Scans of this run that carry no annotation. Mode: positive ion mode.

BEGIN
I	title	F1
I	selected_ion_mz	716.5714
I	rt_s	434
699.5223; 100
700.5275; 100
133.0880; 64
177.1138; 50
117.0912; 35
114.0638; 31
135.0820; 31
191.1037; 28
227.1792; 28
264.1035; 28
149.0641; 27
191.0723; 27
385.2777; 27
189.1616; 26
371.2227; 26
580.2650; 26
599.8967; 26
657.4438; 26
END

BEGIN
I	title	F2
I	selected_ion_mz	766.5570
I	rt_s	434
762.5784; 100
763.5881; 95
763.4414; 60
745.5437; 58
276.2466; 51
440.0003; 51
107.0881; 44
166.9458; 42
468.3387; 42
651.4167; 42
134.0899; 40
305.1773; 40
371.8052; 40
646.4584; 40
167.1103; 38
350.8141; 38
736.3076; 38
763.9524; 38
END

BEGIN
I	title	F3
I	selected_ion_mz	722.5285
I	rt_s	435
719.5722; 100
718.5645; 90
720.4464; 52
149.0883; 50
720.5051; 48
141.1187; 44
107.0819; 42
271.2072; 42
308.2693; 42
330.2956; 42
720.5801; 42
185.0956; 40
462.1205; 40
306.1505; 38
423.2680; 38
517.3745; 38
117.0968; 37
184.1043; 37
END

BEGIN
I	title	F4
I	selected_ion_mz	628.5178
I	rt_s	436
611.4708; 100
133.0865; 57
395.3719; 49
283.2592; 33
612.4740; 32
415.2507; 25
117.0917; 19
131.0832; 19
351.8764; 19
483.7248; 19
538.0544; 19
285.2768; 18
165.1704; 17
265.1548; 17
626.4391; 17
247.2316; 17
346.1490; 17
177.1188; 16
END

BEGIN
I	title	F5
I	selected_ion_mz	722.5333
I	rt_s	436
329.2162; 100
131.1059; 64
149.1346; 64
267.1073; 64
145.1002; 62
128.0786; 56
107.0820; 54
197.1161; 54
274.0963; 54
361.2657; 54
377.3232; 54
520.2006; 54
537.3306; 54
717.5626; 54
116.0793; 51
255.1405; 51
316.0606; 51
336.9193; 51
END

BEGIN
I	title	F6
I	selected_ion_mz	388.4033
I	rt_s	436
149.0232; 100
264.0229; 43
167.0333; 42
120.0716; 40
195.1309; 40
225.0597; 40
359.2468; 40
386.4035; 40
91.0617; 38
344.8283; 37
280.1431; 33
362.7637; 33
368.3783; 33
208.0954; 32
211.1554; 32
296.3336; 32
349.0638; 28
END

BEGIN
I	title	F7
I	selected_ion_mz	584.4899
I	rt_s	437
567.4449; 100
568.4432; 38
133.0856; 24
581.3759; 21
371.2216; 17
569.4540; 16
463.2497; 15
283.2625; 14
284.2678; 11
489.8087; 11
177.1112; 11
200.1760; 11
213.1094; 11
229.2186; 11
277.2455; 11
285.2758; 11
286.2851; 11
372.2309; 11
END

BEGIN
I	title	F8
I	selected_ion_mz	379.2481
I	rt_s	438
250.0867; 100
232.0752; 30
251.0905; 23
204.0797; 11
233.0772; 10
177.0919; 9
151.0955; 8
195.1177; 7
203.0736; 7
334.1610; 7
205.0764; 6
206.0921; 5
240.1769; 5
302.1839; 5
95.0876; 5
176.0396; 5
252.0522; 5
293.2068; 5
END

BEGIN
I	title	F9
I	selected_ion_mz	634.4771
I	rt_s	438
631.4043; 100
283.2632; 90
235.0253; 77
337.0997; 77
271.0764; 74
97.0989; 68
170.9930; 68
195.0865; 68
331.3118; 68
145.1026; 65
271.2761; 61
334.1551; 61
378.0302; 61
411.2149; 61
451.2145; 61
453.2343; 55
270.2887; 52
624.3548; 52
END

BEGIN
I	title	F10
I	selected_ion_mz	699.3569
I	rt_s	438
177.0916; 100
377.1960; 67
105.0335; 34
337.1036; 30
378.2011; 20
338.1222; 12
577.2990; 11
178.0950; 10
106.0353; 9
338.0974; 7
505.2456; 7
521.3303; 5
78.0929; 5
165.1270; 5
232.0793; 5
251.1327; 5
195.1337; 5
217.1956; 5
END

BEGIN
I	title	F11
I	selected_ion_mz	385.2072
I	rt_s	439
383.2748; 100
273.0689; 84
272.0629; 78
296.3258; 65
307.2963; 51
321.0463; 51
343.1556; 49
353.1811; 49
91.0542; 47
102.0545; 47
223.1459; 45
121.1032; 43
131.0705; 43
356.2122; 43
211.0919; 41
249.1297; 41
178.0780; 39
185.1499; 39
END

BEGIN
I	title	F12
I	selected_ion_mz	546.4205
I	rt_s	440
509.3813; 100
257.2440; 96
111.0833; 82
161.0974; 82
289.2406; 82
359.7859; 82
286.2929; 79
325.2960; 79
327.9189; 79
183.2072; 75
219.8673; 75
278.0075; 75
526.5138; 75
188.1022; 71
509.4283; 71
162.9042; 68
331.3047; 68
414.0300; 68
END

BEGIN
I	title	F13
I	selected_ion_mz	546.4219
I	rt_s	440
283.2565; 100
278.0108; 71
402.6923; 71
464.0634; 71
377.8603; 65
423.7838; 65
513.3724; 65
181.1248; 62
276.2599; 62
372.3040; 62
401.1338; 62
147.0394; 59
237.1192; 59
508.3519; 59
540.9037; 59
245.1572; 56
292.1627; 56
408.3535; 56
END

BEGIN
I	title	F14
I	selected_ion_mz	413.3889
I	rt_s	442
395.3656; 100
396.3688; 54
159.1142; 50
191.1815; 50
133.1041; 45
97.0656; 33
123.1101; 32
203.1803; 32
273.2264; 32
177.0896; 30
125.0924; 29
143.0550; 29
147.1165; 29
155.0024; 29
111.0434; 28
132.0899; 28
157.0975; 28
239.1827; 28
END

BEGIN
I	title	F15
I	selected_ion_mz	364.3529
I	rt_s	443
151.0967; 100
347.3147; 55
155.1770; 27
348.3155; 27
133.0853; 21
285.2691; 17
107.0737; 16
228.9928; 11
128.1483; 11
113.1357; 10
362.3849; 10
152.0952; 9
311.1808; 9
150.0342; 9
197.2253; 9
242.2549; 9
267.1526; 9
329.3243; 9
END

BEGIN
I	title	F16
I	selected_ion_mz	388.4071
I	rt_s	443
133.0840; 100
195.1214; 100
251.0475; 49
91.0524; 43
152.0623; 43
167.0315; 41
296.3278; 40
238.9951; 30
149.0228; 28
148.9961; 27
241.2494; 27
288.1189; 27
225.1669; 26
311.2330; 25
329.3026; 25
386.3986; 25
326.1856; 23
368.3820; 23
END

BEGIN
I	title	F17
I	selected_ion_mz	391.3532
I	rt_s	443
389.3952; 100
388.3917; 77
195.1221; 34
149.0234; 21
133.0875; 21
251.0477; 20
177.1095; 17
167.0321; 13
196.1208; 9
296.3268; 9
116.0579; 8
107.0696; 7
347.3040; 7
370.2887; 7
237.1698; 7
134.0854; 7
181.1167; 7
240.2416; 7
END

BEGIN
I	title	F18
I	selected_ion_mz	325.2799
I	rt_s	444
285.2794; 100
303.2914; 58
286.2845; 33
195.0587; 24
125.1290; 19
139.1113; 19
274.1687; 19
173.1498; 18
95.0824; 18
111.0874; 18
149.1272; 18
168.9401; 18
185.1552; 18
304.2921; 18
103.0741; 17
119.0824; 17
123.1189; 17
213.1854; 17
END

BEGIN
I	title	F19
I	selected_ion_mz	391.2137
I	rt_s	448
251.0458; 100
388.3952; 48
389.3978; 48
149.0216; 31
295.2558; 17
252.0501; 14
269.0529; 11
296.3286; 10
167.0364; 10
135.1211; 9
150.0253; 9
175.0176; 8
233.0484; 8
331.2070; 7
197.2279; 7
133.0514; 7
195.1214; 7
389.1983; 7
END

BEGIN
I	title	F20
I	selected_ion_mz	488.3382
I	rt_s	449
391.3414; 100
392.3474; 54
195.1218; 19
327.3000; 10
95.0528; 9
485.2786; 9
340.2046; 8
160.1198; 8
99.9744; 7
243.2124; 7
288.0517; 7
468.3219; 7
117.0948; 7
328.2971; 7
450.4802; 7
474.4125; 7
134.9594; 7
470.2126; 7
END

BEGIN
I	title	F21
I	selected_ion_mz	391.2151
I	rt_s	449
251.0452; 100
388.3951; 34
252.0451; 27
149.0243; 26
295.2607; 20
296.2653; 16
223.0539; 14
285.2746; 14
389.4007; 14
157.0034; 10
169.0617; 9
207.0701; 9
137.0974; 9
150.0197; 9
235.2389; 9
123.1124; 8
270.0660; 8
334.1590; 8
END

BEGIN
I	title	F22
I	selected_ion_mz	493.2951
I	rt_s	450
413.3236; 100
414.3259; 34
447.1778; 12
329.2003; 12
411.1437; 11
391.3388; 11
446.1808; 10
113.0913; 10
251.0382; 9
373.8208; 9
135.1211; 8
209.1566; 8
249.1894; 8
445.1783; 8
491.3401; 8
145.0595; 8
179.0358; 8
309.2795; 8
END

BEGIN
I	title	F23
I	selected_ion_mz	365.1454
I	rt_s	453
333.7010; 100
114.9681; 90
107.9705; 69
249.1485; 69
267.2795; 69
149.0204; 66
151.0955; 66
337.2734; 66
348.3199; 66
END

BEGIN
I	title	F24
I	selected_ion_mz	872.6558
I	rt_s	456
309.2787; 100
310.2854; 26
559.2891; 23
855.6016; 16
289.1581; 14
716.9076; 14
223.1043; 12
857.6200; 12
149.1321; 12
143.0859; 11
413.0514; 11
349.1367; 11
854.5697; 11
414.3252; 10
665.3328; 10
176.1082; 10
187.1163; 10
221.1456; 10
END

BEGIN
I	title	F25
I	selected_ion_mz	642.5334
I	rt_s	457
625.4897; 100
636.9617; 64
627.4904; 63
524.8317; 60
177.1126; 57
133.0850; 44
453.3418; 42
626.4977; 42
501.3777; 38
611.4197; 35
333.2781; 32
637.9438; 31
159.0798; 29
397.2329; 29
482.3858; 29
199.1227; 27
327.1992; 27
195.0948; 26
END

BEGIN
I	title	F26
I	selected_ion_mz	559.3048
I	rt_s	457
485.3579; 100
301.2097; 92
133.0858; 81
142.9369; 71
283.1767; 69
479.4019; 58
179.1768; 56
508.3025; 54
335.1226; 46
527.4016; 46
313.2815; 44
325.2995; 44
109.0994; 40
302.2236; 40
345.3357; 40
481.4144; 40
557.3922; 40
151.0759; 38
END

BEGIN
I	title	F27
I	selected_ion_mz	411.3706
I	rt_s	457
131.1274; 100
121.1035; 96
165.1295; 89
253.0598; 89
259.1288; 89
93.0724; 85
107.0861; 81
373.2406; 81
105.0691; 78
203.1831; 78
299.1972; 78
394.3889; 78
143.1097; 74
157.0995; 74
173.1315; 74
227.1764; 74
91.0542; 70
116.9850; 70
END

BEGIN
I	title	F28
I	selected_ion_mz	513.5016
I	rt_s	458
239.2364; 100
257.2483; 48
275.2567; 25
258.2515; 21
221.2284; 19
240.2385; 18
510.3478; 18
511.3573; 17
123.1202; 10
177.0913; 10
109.1015; 10
276.2612; 9
430.1022; 8
137.1305; 8
139.1489; 8
239.1503; 8
319.2997; 7
454.3487; 7
END

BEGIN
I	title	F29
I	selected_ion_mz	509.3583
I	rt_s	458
239.2359; 100
283.1741; 65
257.2480; 53
506.3562; 42
485.8027; 39
494.4157; 31
507.3640; 28
492.4017; 28
225.1403; 26
449.8072; 26
451.3626; 24
469.3400; 23
170.8658; 21
466.0916; 21
471.3448; 21
493.4027; 21
230.8683; 20
385.2938; 20
END

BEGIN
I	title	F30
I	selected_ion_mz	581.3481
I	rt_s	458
501.3748; 100
502.3767; 27
503.3826; 13
579.4020; 7
543.2943; 6
561.3116; 6
283.2556; 5
155.1004; 4
217.1208; 4
573.4704; 3
133.0813; 3
139.1442; 3
199.1243; 3
125.0947; 3
187.1437; 3
259.2090; 3
301.2206; 3
481.4153; 3
END

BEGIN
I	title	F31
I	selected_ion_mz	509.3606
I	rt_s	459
283.1718; 100
494.4172; 81
257.2476; 76
493.4039; 67
449.7886; 57
239.2353; 55
212.2519; 47
485.8141; 45
177.1133; 43
429.3275; 41
119.0912; 40
283.2600; 40
301.2690; 40
427.2661; 40
465.3604; 40
488.7273; 40
109.0995; 38
151.0785; 38
END

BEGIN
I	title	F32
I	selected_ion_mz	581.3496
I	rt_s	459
501.3778; 100
502.3809; 34
579.4368; 13
503.3792; 12
313.3204; 9
283.2667; 7
133.0857; 6
107.9727; 6
183.0055; 6
232.1237; 6
371.2270; 6
502.0824; 6
199.1340; 6
502.1448; 6
239.1891; 6
364.2955; 6
579.3550; 6
295.6942; 5
END

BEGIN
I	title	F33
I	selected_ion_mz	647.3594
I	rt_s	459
527.3865; 100
383.2043; 61
543.3873; 46
401.2162; 37
528.4005; 37
239.0829; 26
180.9216; 25
603.4380; 24
523.3650; 23
195.0617; 22
347.2579; 21
142.9375; 21
214.1133; 21
193.0537; 20
212.9854; 20
221.0778; 20
221.1665; 20
239.1184; 20
END

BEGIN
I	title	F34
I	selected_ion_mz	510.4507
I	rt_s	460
493.4090; 100
283.1760; 43
494.4091; 36
177.1118; 26
133.0862; 23
299.2900; 16
343.3171; 9
495.4227; 9
284.1727; 9
145.1027; 9
170.2063; 9
115.0791; 8
246.1100; 8
265.1656; 8
167.1824; 7
286.8080; 7
185.9652; 7
239.2383; 7
END

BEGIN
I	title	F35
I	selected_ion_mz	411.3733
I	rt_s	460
395.3680; 100
283.2400; 93
334.7699; 93
409.2180; 90
160.1223; 83
240.1340; 83
91.0496; 76
155.0831; 72
394.3690; 72
177.0900; 69
111.1148; 66
169.0979; 66
233.2367; 66
236.1577; 66
252.0408; 66
361.2735; 66
408.3135; 66
250.1828; 62
END

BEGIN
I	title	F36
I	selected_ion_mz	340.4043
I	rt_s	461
338.1107; 100
163.0735; 46
257.2491; 42
105.0340; 33
111.0435; 33
303.2357; 28
316.0007; 28
135.0773; 27
239.2352; 26
307.2024; 26
240.2388; 25
237.9576; 23
129.0509; 22
END

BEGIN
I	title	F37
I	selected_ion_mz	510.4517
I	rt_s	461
493.4099; 100
494.4117; 33
283.1760; 32
205.1219; 19
191.1084; 18
133.0872; 17
299.2947; 12
508.3481; 10
485.8195; 9
495.4081; 9
177.0933; 9
427.3358; 8
99.0561; 8
221.1133; 8
113.1400; 8
135.0805; 8
213.1101; 8
440.2433; 8
END

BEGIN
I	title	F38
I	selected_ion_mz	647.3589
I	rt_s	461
527.3964; 100
239.0868; 86
645.4323; 63
528.3903; 60
568.3922; 54
262.2299; 38
331.2144; 38
567.4405; 38
419.2856; 36
633.2275; 36
307.1501; 35
315.1460; 35
360.7597; 35
411.3200; 35
601.3835; 35
643.5305; 35
183.1050; 33
207.1788; 33
END

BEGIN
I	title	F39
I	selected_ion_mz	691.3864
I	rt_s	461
571.4213; 100
572.4156; 60
527.3916; 38
142.9393; 36
237.0690; 33
589.4324; 27
215.0417; 26
591.4348; 26
313.2781; 25
265.1073; 23
323.2482; 23
343.3031; 23
590.4341; 23
689.3423; 23
156.0751; 22
243.9975; 22
600.8765; 22
111.0854; 21
END

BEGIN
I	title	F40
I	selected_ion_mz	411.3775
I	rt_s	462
396.4174; 100
177.0832; 67
195.1310; 67
258.0899; 67
393.3552; 67
172.0842; 64
191.1071; 64
103.0552; 61
121.1066; 61
183.1050; 58
246.2293; 58
233.1911; 56
284.0972; 56
287.1987; 56
401.8191; 56
131.0855; 53
192.1128; 53
239.2381; 53
END

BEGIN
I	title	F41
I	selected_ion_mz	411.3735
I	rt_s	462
396.4214; 100
177.0963; 95
105.0664; 78
394.3494; 78
161.0948; 68
313.2145; 65
368.6760; 65
147.0755; 62
282.8818; 62
199.1507; 59
161.1351; 57
163.1488; 57
395.2935; 57
121.1043; 54
160.0819; 54
186.1467; 54
395.3643; 54
125.0958; 51
END

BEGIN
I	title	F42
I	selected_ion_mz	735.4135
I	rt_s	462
615.4424; 100
634.4655; 37
635.4532; 28
633.4565; 25
616.4468; 24
617.4428; 21
239.0895; 17
172.1180; 14
265.0997; 13
195.0594; 13
207.1786; 13
358.1548; 13
679.4542; 13
215.1261; 12
293.3260; 12
325.1954; 12
332.0034; 12
232.1932; 11
END

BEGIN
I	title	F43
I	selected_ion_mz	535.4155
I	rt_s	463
526.8868; 100
527.3867; 66
529.3633; 42
133.0868; 32
529.8674; 31
527.8855; 24
325.2708; 22
532.3326; 21
226.1167; 19
342.7431; 19
369.7992; 19
487.3565; 18
255.2294; 17
318.1813; 17
414.7567; 17
530.3755; 17
104.9998; 16
135.1049; 16
END

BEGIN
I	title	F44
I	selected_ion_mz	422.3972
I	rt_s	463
405.3575; 100
195.1230; 52
406.3632; 43
133.0861; 16
177.1126; 16
407.3615; 13
196.1242; 8
251.0434; 7
179.1208; 6
300.3066; 6
362.0483; 6
382.4148; 6
167.1797; 5
419.3667; 5
141.1660; 5
155.1696; 5
270.0985; 5
291.2932; 5
END

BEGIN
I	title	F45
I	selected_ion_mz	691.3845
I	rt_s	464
571.4156; 100
572.4158; 94
265.2389; 49
456.3518; 49
412.3607; 47
587.4230; 47
309.1217; 45
111.0706; 43
127.0726; 43
239.0800; 43
269.8502; 43
660.4194; 43
125.0924; 40
142.9368; 40
197.1831; 40
230.1165; 40
279.1822; 40
309.2790; 40
END

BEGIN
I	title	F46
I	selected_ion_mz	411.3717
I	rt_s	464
396.4232; 100
397.3557; 67
117.0710; 47
349.6682; 47
177.0963; 43
182.1081; 41
251.0485; 41
373.3365; 41
378.3395; 41
409.2658; 41
409.3250; 41
112.0724; 39
145.1049; 39
147.0387; 39
149.1297; 37
181.1033; 37
358.2318; 37
395.2856; 37
END

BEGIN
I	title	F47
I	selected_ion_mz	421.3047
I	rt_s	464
195.1233; 100
419.3211; 59
405.3576; 52
339.1823; 33
377.3156; 29
177.1150; 28
340.2816; 28
251.0432; 27
402.2217; 25
95.0198; 23
319.0865; 23
95.0857; 22
191.0121; 21
144.0794; 21
196.1271; 21
201.1958; 21
323.0444; 21
337.1823; 21
END

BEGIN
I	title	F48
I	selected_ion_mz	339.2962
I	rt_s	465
337.1043; 100
163.0777; 11
303.3118; 11
140.9843; 10
156.9805; 10
187.0077; 10
203.0247; 10
204.0712; 10
141.1189; 9
267.2699; 9
309.1639; 9
END

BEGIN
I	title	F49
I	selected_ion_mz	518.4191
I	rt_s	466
245.1377; 100
313.2730; 85
483.3676; 79
227.1295; 39
177.0905; 36
314.2762; 26
309.2784; 22
484.3709; 20
321.1637; 18
228.1330; 17
125.0970; 15
246.1427; 14
315.2766; 14
377.1998; 11
457.1098; 11
481.2838; 9
188.1078; 8
243.1196; 8
END

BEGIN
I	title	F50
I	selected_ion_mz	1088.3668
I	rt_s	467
105.0329; 100
475.1380; 90
579.1630; 55
476.1365; 51
201.0557; 50
580.1711; 34
335.0930; 33
231.0607; 20
202.0593; 19
353.1033; 16
477.1437; 14
109.0272; 14
497.1137; 9
97.0323; 9
106.0361; 9
249.0701; 9
336.1028; 8
158.1009; 8
END

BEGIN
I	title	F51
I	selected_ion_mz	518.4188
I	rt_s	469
483.3681; 100
227.1273; 84
313.2739; 71
245.1398; 53
484.3698; 32
481.3487; 27
314.2783; 21
228.1311; 20
246.1426; 20
482.3523; 18
243.1216; 15
125.0925; 14
485.3665; 12
189.1075; 12
177.0964; 11
322.1761; 11
435.2012; 10
229.1315; 9
END

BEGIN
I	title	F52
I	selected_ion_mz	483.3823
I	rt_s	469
227.1282; 100
481.3623; 97
239.2306; 94
285.2780; 94
435.3684; 94
228.1394; 88
436.3758; 88
287.2728; 85
123.1118; 76
257.2473; 73
149.0254; 70
373.2177; 70
189.1124; 67
243.2248; 67
310.3081; 64
125.0932; 61
351.3472; 61
481.2695; 61
END

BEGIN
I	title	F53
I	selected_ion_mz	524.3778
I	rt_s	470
517.8718; 100
383.3488; 81
339.3311; 77
177.1108; 75
521.2055; 70
521.3484; 68
486.3639; 61
522.2108; 58
283.2566; 53
509.3966; 51
133.0831; 49
384.7476; 47
393.2554; 47
151.0736; 46
221.1374; 46
273.0179; 46
401.2175; 46
304.6950; 44
END

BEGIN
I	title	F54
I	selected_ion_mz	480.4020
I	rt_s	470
435.3692; 100
189.1120; 54
107.0861; 47
239.1395; 43
133.0896; 39
227.1273; 37
436.3725; 36
449.3121; 31
135.0403; 25
233.1881; 22
368.2373; 22
477.3310; 22
223.1371; 21
282.0500; 21
286.2762; 21
307.0246; 21
437.3575; 21
119.0868; 20
END

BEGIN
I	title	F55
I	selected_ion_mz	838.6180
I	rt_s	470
834.6328; 100
836.0168; 60
817.6926; 43
835.6447; 41
217.0932; 40
524.3538; 38
441.2486; 36
476.3286; 35
757.9641; 35
834.9350; 35
203.1095; 33
222.1373; 33
327.1850; 33
734.9494; 33
818.3067; 33
337.1057; 32
340.4027; 32
365.1269; 32
END

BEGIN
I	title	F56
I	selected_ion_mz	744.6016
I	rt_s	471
727.5574; 100
728.5557; 50
503.3069; 28
175.1333; 27
117.0926; 24
313.3148; 23
153.1627; 22
683.7834; 21
177.1107; 20
730.5844; 20
291.2289; 20
382.3178; 20
173.1569; 19
354.2374; 19
742.7907; 19
105.0324; 18
217.1928; 18
133.0838; 17
END

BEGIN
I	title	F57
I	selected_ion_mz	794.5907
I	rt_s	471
790.6226; 100
791.6136; 52
184.0801; 38
102.0646; 32
177.0911; 32
791.5521; 32
267.1561; 30
272.1643; 30
479.8714; 30
561.3322; 30
312.9297; 29
339.1346; 29
433.3200; 29
141.0621; 27
371.1616; 27
466.1729; 27
513.2767; 27
599.4442; 27
END

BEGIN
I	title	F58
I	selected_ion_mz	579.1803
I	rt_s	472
105.0335; 100
335.0898; 62
336.0947; 17
106.0370; 13
311.2907; 11
109.0285; 8
577.3760; 8
231.0721; 7
576.3971; 6
563.5250; 5
167.1438; 4
243.1702; 4
198.0244; 4
518.9316; 4
309.1008; 4
231.2036; 4
562.3878; 4
570.8639; 4
END

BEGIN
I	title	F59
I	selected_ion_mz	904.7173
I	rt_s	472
173.1547; 100
289.2346; 63
291.2220; 56
888.6182; 46
160.9686; 42
129.0909; 39
267.1690; 39
221.1456; 37
343.0855; 37
519.3393; 37
739.4672; 37
239.1304; 35
363.9196; 35
407.3014; 35
193.9911; 33
320.2309; 33
458.3290; 33
495.3274; 32
END

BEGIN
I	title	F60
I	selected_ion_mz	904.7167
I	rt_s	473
902.6866; 100
173.1537; 46
347.2755; 24
887.6790; 24
115.1110; 19
231.1954; 19
174.1638; 17
885.6479; 17
380.2989; 17
332.2643; 16
296.1796; 15
155.9831; 15
267.1528; 15
449.3203; 15
168.9970; 14
232.1993; 14
278.1666; 14
426.3087; 14
END

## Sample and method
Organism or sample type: Homo sapiens
Instrument: maXis
Study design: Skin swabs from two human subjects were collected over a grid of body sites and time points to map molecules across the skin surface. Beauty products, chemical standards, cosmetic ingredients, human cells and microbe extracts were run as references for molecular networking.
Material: skin swab
Data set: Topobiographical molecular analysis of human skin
